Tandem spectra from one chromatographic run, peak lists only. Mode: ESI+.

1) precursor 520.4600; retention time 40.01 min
MZ: [463.568,408.460,407.482,278.303,277.327,252.268,251.278]
h: [2,25,100,2,2,3,4]

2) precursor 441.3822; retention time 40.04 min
MZ: [424.452,413.442,410.702,385.942,385.274,381.226,369.444,357.363,341.405,329.393,315.251,287.328,273.331,233.207,189.223]
h: [32,5,6,6,100,12,5,7,5,6,29,5,7,12,5]

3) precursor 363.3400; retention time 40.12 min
MZ: [307.293,306.306,303.287,265.311,251.241,247.204,209.261,195.210,191.222,176.187,175.201,153.180,149.166,125.169,123.150,99.119]
h: [58,9,9,34,54,100,18,13,15,34,36,7,24,11,20,39]

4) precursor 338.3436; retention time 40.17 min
MZ: [322.139,320.684,304.772,283.062,241.089,151.196,135.153,125.141]
h: [100,29,6,4,4,11,18,18]

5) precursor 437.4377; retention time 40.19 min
MZ: [405.480,381.409,380.428,297.345,261.319,179.227,177.200,167.146,165.195,163.188,153.183,151.186,149.177,137.181,127.127,125.142,111.138,97.131]
h: [6,18,15,6,5,43,7,7,47,7,25,100,12,46,11,54,49,31]

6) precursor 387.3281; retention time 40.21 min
MZ: [358.716,331.242,329.377,323.665,313.335,289.360,261.261,259.270,247.297,243.234,219.928,219.208,203.227,187.215,172.172,149.153,145.187,135.146]
h: [4,19,9,5,6,6,10,4,4,13,12,100,15,4,4,21,4,8]

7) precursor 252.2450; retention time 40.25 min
MZ: [235.353,195.343,180.330,166.322,155.250,154.294,153.293,152.684,140.242,138.796,138.169,113.208]
h: [1,10,100,1,5,1,24,2,18,3,25,4]

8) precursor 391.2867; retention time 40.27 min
MZ: [373.456,335.373,333.376,321.333,307.278,306.283,293.362,280.075,279.178,265.270,261.128,251.140,223.215,167.054,163.197,149.060,123.109,113.122]
h: [41,6,5,5,10,15,3,3,97,3,22,4,3,22,3,100,4,32]

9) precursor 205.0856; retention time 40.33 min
MZ: [188.927,188.236,170.184,164.039,163.060,149.198,140.033,137.855,137.169,101.081,81.046]
h: [8,15,4,24,69,100,5,2,6,6,5]

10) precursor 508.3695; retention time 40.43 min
MZ: [491.602,490.674,489.727,480.730,476.688,475.727,473.651,472.720,452.529,451.511,450.655,449.722,448.707,433.687,410.687,393.691,316.285,315.162]
h: [28,100,31,4,7,4,5,7,7,6,12,7,12,4,5,4,4,78]

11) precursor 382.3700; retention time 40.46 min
MZ: [366.079,365.424,355.166,339.320,298.357,256.271,126.151,115.060,113.112,111.100]
h: [11,100,13,11,10,8,21,11,9,18]

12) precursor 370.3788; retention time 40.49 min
MZ: [355.222,354.193,353.316,338.410,329.172,327.250,326.406,312.991,311.152,295.295,286.288,269.170,243.288,202.125,195.875,195.196,118.114,111.153]
h: [23,12,100,16,74,13,40,34,30,25,14,17,10,20,11,29,27,9]

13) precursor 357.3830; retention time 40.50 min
MZ: [347.934,326.722,315.093,299.831,297.366,274.027,273.218,269.126,217.256,211.097,203.193,193.153,189.244,183.186,169.842,149.173,133.172,115.058]
h: [31,74,38,38,66,43,66,76,27,19,69,15,100,21,20,41,17,14]

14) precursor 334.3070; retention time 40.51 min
MZ: [326.023,298.274,293.191,277.060,276.289,270.335,253.214,233.255,227.215,223.069,215.207,212.059,188.978,183.236,176.228,156.080,109.124,99.076]
h: [46,22,34,60,49,27,100,21,29,26,37,39,28,29,30,25,88,26]

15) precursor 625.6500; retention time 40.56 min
MZ: [608.673,607.749,595.378,593.782,580.856,579.709,569.625,568.914,567.690,565.485,562.735,551.731,512.658,505.574,369.445,341.299,315.258,291.335]
h: [28,100,10,8,8,14,48,36,28,34,11,15,9,8,11,16,62,8]

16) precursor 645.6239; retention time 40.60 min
MZ: [630.722,628.726,627.630,598.708,597.714,589.366,587.631,582.672,569.637,542.625,541.610,533.544,532.590,491.593,490.532,476.546,334.387,305.329]
h: [4,6,16,28,3,7,4,4,3,10,4,53,14,3,6,3,100,5]

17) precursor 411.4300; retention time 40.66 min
MZ: [393.485,379.462,374.771,369.400,350.813,341.398,325.719,299.353,297.373,271.291,257.284,243.289,217.102,201.207,155.045,149.184,127.172,111.140]
h: [100,4,2,11,3,2,2,6,3,5,3,3,9,5,2,3,4,2]

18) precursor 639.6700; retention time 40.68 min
MZ: [622.575,621.632,607.849,604.791,597.727,595.767,594.856,583.494,581.733,579.697,576.554,565.706,558.833,527.446,521.521,515.682,507.658,253.267]
h: [20,100,7,6,8,9,11,83,16,34,13,23,8,11,9,13,8,6]

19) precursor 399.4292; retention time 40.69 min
MZ: [383.442,372.347,341.416,338.396,328.659,326.073,300.353,274.332,233.296,217.927,204.189,201.256,200.249,192.206,155.166,149.170,138.964,129.166]
h: [100,6,7,6,9,7,57,18,12,15,5,6,6,5,5,6,5,6]

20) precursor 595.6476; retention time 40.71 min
MZ: [578.691,577.685,563.715,560.686,559.715,551.651,550.713,549.776,540.410,539.515,538.702,537.632,535.549,521.578,510.665,505.734,497.570,483.476]
h: [50,95,11,8,9,5,5,8,15,100,11,23,22,11,7,5,9,9]

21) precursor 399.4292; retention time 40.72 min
MZ: [381.396,369.394,338.996,312.321,311.313,311.214,273.220,259.985,231.174,201.127,199.072,189.127,175.111,129.058,111.043]
h: [10,11,7,15,13,6,12,7,100,7,24,12,12,7,8]

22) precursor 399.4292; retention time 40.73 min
MZ: [380.696,367.900,343.305,341.781,313.673,299.303,269.155,267.284,231.973,231.265,203.249,199.168,191.243,129.140,128.090,105.134,101.018]
h: [3,3,4,1,1,69,3,1,6,100,3,11,3,3,3,1,1]

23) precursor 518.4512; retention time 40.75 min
MZ: [502.673,501.590,499.657,488.566,486.712,473.466,472.667,462.512,461.679,317.277,291.306,277.322,252.071,251.288,219.269]
h: [13,100,8,3,3,33,3,10,6,3,49,9,4,20,5]

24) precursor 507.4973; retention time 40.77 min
MZ: [499.156,490.576,489.578,475.671,461.531,460.666,451.462,433.492,423.461,415.463,349.430,301.365,255.270,252.734,251.315,227.256,225.239,183.159]
h: [15,10,100,7,3,2,7,3,3,2,2,3,9,4,2,7,2,3]

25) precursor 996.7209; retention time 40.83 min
MZ: [979.907,978.744,753.706,725.734,559.547,531.637,515.552,510.547,497.502,487.544,387.323,359.372,299.341,255.879,255.255,228.074,227.269]
h: [20,2,1,1,3,2,4,2,1,3,2,2,2,11,100,3,68]

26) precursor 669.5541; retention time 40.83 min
MZ: [669.552,654.530,597.508,596.498,583.492,557.428,542.404,527.430,515.430,502.421,501.414,485.383,475.398,471.367,454.364,390.297,389.289,356.386]
h: [100,12,24,2,16,27,2,4,10,6,44,3,6,15,2,6,7,3]

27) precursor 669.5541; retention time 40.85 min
MZ: [654.754,651.751,639.733,636.731,613.688,597.700,596.708,583.703,566.703,558.250,557.587,542.654,527.611,501.609,471.541,454.532,390.424,389.452]
h: [9,3,17,2,5,15,5,55,3,7,100,2,16,20,27,5,7,2]

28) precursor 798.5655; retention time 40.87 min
MZ: [781.907,780.730,764.733,762.787,755.765,740.716,739.704,738.896,721.729,711.679,696.714,686.822,657.725,615.674,613.781,485.660,484.761,184.114]
h: [11,97,8,11,19,6,30,13,5,6,13,9,21,8,6,7,8,100]

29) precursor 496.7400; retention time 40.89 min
MZ: [481.728,466.715,465.677,462.710,461.689,451.546,450.664,449.679,441.392,440.486,433.469,422.755,385.457,368.651,309.663,269.335,228.231,227.224]
h: [14,21,14,13,59,39,47,27,86,100,27,20,16,20,18,14,18,21]

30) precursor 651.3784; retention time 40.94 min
MZ: [651.379,595.317,539.254,511.223,483.192,185.077,184.073]
h: [11,53,100,2,11,2,10]

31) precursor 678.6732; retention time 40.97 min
MZ: [649.776,638.883,616.132,599.161,503.378,418.058,247.206,222.843,186.077,185.076,184.073,162.916,160.031,133.086,124.999,123.079,113.023,109.101]
h: [1,1,1,2,1,2,2,1,10,19,100,1,1,3,5,2,1,2]

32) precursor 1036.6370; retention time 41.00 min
MZ: [875.884,874.879]
h: [24,100]

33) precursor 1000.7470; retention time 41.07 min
MZ: [256.234,255.231,228.203,227.200,133.086,95.085]
h: [2,100,1,96,1,2]

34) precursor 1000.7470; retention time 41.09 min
MZ: [984.070,982.857,915.759,913.796,909.867,897.669,889.086,860.754,838.946,820.896,783.828,729.853,672.494,651.574,387.445,256.290,228.027,227.270]
h: [27,13,5,3,4,2,2,2,6,2,2,2,3,2,11,9,10,100]

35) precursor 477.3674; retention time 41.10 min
MZ: [460.556,449.538,447.716,446.659,445.663,421.446,420.699,416.825,393.486,388.452,365.433,363.424,337.383,323.400,193.222,165.212,149.195,135.151]
h: [48,9,13,6,40,100,21,7,7,8,7,8,9,7,9,7,6,6]

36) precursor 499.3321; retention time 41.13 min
MZ: [499.332,443.270,387.207]
h: [17,100,13]

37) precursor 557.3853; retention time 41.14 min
MZ: [538.556,501.403,501.312,459.267,445.249,419.234,403.204,389.185,363.170,298.309,295.145,239.084,135.080,123.117,123.080,109.101,97.101,95.085]
h: [5,18,81,3,100,3,3,9,7,2,22,5,6,3,3,5,2,3]

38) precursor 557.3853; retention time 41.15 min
MZ: [541.695,540.591,539.675,538.730,525.610,521.734,520.781,511.657,502.851,501.541,500.675,497.493,494.705,475.479,445.481,419.444,371.458,295.305]
h: [1,6,32,17,2,2,2,1,1,100,10,2,1,3,6,1,2,2]

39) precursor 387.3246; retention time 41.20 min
MZ: [331.318,219.229,202.011,201.227,173.176]
h: [5,11,6,100,9]

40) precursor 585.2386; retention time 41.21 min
MZ: [568.223,566.609,539.604,529.597,528.614,527.707,475.534,340.078,211.269]
h: [100,11,2,5,2,1,2,12,21]

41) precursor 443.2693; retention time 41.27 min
MZ: [424.655,387.436,331.359]
h: [2,100,4]

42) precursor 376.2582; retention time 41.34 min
MZ: [359.378,357.409,344.426,341.319,334.404,320.324,318.378,302.354,293.279,278.280,277.304,207.166,192.193,177.227,165.215,135.159,123.119,109.133]
h: [81,54,32,23,32,39,29,46,100,21,22,42,21,21,22,28,33,47]

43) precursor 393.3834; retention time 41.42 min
MZ: [377.271,376.410,337.393,295.354,281.328,280.285,239.279,225.212,193.228,179.205,169.187,155.178,151.178,141.078,125.067,113.085,97.088,95.099]
h: [4,100,13,6,10,4,4,4,5,4,5,4,11,7,5,5,5,5]

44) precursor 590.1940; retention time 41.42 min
MZ: [590.194,531.799,312.312,308.197,291.231,284.188,230.226,140.142,133.086,126.134,123.117,111.116,109.101,95.086]
h: [100,5,4,8,12,4,4,7,10,4,5,5,11,8]

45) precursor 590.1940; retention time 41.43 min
MZ: [573.586,572.672,571.671,558.770,554.847,553.867,545.933,534.585,533.703,532.596,531.664,530.642,529.675,527.264,515.711,505.838,505.007,477.580]
h: [70,100,79,14,7,11,9,14,23,9,15,9,18,9,8,9,8,11]

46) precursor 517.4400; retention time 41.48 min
MZ: [502.696,501.729,500.593,489.735,487.671,481.651,473.759,461.472,457.557,454.475,406.389,405.455,391.386]
h: [15,1,3,1,1,2,1,8,2,1,4,100,1]

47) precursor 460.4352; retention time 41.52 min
MZ: [443.517,442.526,441.515,432.715,418.475,404.413,362.344,167.214,153.183,146.165,141.147,137.173,131.087,125.098,123.115,113.097,111.130,95.114]
h: [10,24,9,3,3,9,3,3,2,6,3,3,100,6,3,31,5,3]

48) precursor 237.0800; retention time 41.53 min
MZ: [220.231,195.056,179.186,177.165,154.176,153.149,140.106,134.984,124.138,117.051]
h: [2,100,3,3,4,1,6,1,2,1]

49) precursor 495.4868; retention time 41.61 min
MZ: [479.712,478.489,477.569,467.652,465.443,462.661,459.510,448.551,440.161,439.400,438.471,437.495,436.772,432.663,419.425,383.438,367.395,156.178]
h: [4,17,100,7,4,5,11,15,5,33,4,6,4,5,3,2,3,5]

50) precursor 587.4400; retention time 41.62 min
MZ: [551.953,513.346,500.344,444.271,406.043,341.997,292.188,250.295,225.823,208.151,201.075,150.899,137.134,123.116,123.080,111.117,109.101,95.085]
h: [46,55,100,73,45,68,62,43,50,42,54,48,59,79,61,46,90,94]

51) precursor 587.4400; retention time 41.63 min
MZ: [570.486,569.785,568.849,555.744,551.766,543.754,531.573,530.576,529.657,527.657,526.906,511.560,501.651,500.519,499.602,485.873,475.525,474.666]
h: [54,100,30,6,9,4,13,5,20,8,5,5,5,16,11,4,5,4]

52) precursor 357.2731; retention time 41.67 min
MZ: [325.765,322.372,321.335,310.690,301.367,297.329,296.340,270.177,269.201,267.278,245.299,227.244,216.232,115.084]
h: [12,16,24,23,100,45,62,26,48,27,71,13,14,24]

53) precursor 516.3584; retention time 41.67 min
MZ: [502.420,498.428,486.428,460.307,460.264,454.318,404.206,403.200,305.767,303.680,249.112,233.154,221.184,216.814,189.091,149.059,123.081,95.086]
h: [16,62,31,100,45,16,68,23,15,15,54,22,17,14,55,33,26,20]

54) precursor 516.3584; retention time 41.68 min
MZ: [501.599,499.519,497.667,486.713,480.669,474.491,471.552,460.451,459.437,458.446,456.539,431.473,399.792,383.400,376.441,249.216,233.266,169.092]
h: [7,43,32,17,12,8,16,100,39,24,11,8,7,9,7,9,6,8]

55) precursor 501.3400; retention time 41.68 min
MZ: [501.340,445.276,444.273,407.716,395.313,389.213,388.212,245.114,217.085,215.224,212.236,164.920,149.060,123.118,111.044,105.033,95.048,90.874]
h: [42,100,24,1,3,5,5,7,2,1,3,2,2,1,3,2,3,1]

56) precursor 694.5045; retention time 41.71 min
MZ: [677.711,676.735,675.848,659.691,658.819,638.583,636.672,635.587,631.737,568.549,567.604,359.371,358.384,357.376,196.836,196.177,195.025,184.136]
h: [8,23,10,5,47,6,8,7,4,5,3,9,16,10,9,100,14,4]

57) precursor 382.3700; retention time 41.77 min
MZ: [355.275,353.702,351.657,346.653,339.881,325.402,240.730,152.107,137.127]
h: [100,36,2,7,4,3,2,2,3]

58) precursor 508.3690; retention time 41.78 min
MZ: [491.600,490.681,489.745,473.788,472.678,471.805,464.683,463.695,462.664,461.767,452.545,450.674,449.704,447.697,422.729,420.834,408.704,315.170]
h: [11,100,18,2,9,1,2,2,6,3,1,1,2,2,1,2,2,48]

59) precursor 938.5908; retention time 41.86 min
MZ: [922.070,920.943,920.269,906.913,853.979,853.010,851.893,833.884,826.996,818.805,798.802,748.107,661.790,660.688,659.685,638.744,637.715,629.603]
h: [15,85,38,15,33,21,27,43,21,16,15,17,37,56,100,28,51,17]

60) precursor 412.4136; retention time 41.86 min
MZ: [394.401,382.402,370.270,368.386,366.369,352.357,352.259,324.325,323.330,298.310,264.268,180.174,166.158,152.142,111.117,109.101,100.076,97.101]
h: [43,19,24,9,19,12,29,100,6,48,27,7,14,6,8,6,6,15]

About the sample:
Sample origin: Homo sapiens
MS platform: LTQ Orbitrap Velos
Material: primary human airway epithelial cells
Treatment: icMERS-CoV infection
Time: 24 h
Method: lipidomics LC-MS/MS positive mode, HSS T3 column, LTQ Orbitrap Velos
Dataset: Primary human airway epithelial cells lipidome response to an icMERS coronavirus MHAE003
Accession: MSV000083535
